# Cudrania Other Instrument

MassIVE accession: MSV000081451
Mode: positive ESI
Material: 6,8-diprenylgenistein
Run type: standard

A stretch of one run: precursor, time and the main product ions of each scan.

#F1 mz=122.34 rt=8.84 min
strong (>30%): 101.83 110.76
medium (5-30%): 80.73 103.96 104.93 110.10 122.09

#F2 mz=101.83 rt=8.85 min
strong (>30%): 90.31 99.13

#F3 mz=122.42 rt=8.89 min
strong (>30%): 101.91 110.21 110.82
medium (5-30%): 80.73 122.16
weak (<5%): 103.90

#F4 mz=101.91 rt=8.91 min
strong (>30%): 90.24 99.10
medium (5-30%): 81.37
weak (<5%): 101.93

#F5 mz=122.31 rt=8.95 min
strong (>30%): 101.93 110.75
medium (5-30%): 80.78 104.01 110.08 122.05

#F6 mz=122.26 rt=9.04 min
strong (>30%): 80.80 101.91 110.59
medium (5-30%): 78.89 89.82 103.95 104.92 122.12

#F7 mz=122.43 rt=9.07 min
strong (>30%): 101.93 110.75
medium (5-30%): 80.77 110.06
weak (<5%): 122.07

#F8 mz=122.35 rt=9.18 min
strong (>30%): 101.90 110.10 110.73
medium (5-30%): 80.80 103.94 122.06

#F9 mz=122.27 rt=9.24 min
strong (>30%): 101.93 110.73
medium (5-30%): 80.80 103.88 104.90 110.06 122.06
weak (<5%): 78.86

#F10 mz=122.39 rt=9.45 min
strong (>30%): 101.91 110.17 110.78
medium (5-30%): 80.70 122.21

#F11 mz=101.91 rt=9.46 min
strong (>30%): 90.33 99.21

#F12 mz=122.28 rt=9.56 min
strong (>30%): 101.87 110.72
medium (5-30%): 80.80 104.05 105.00 110.04 122.17
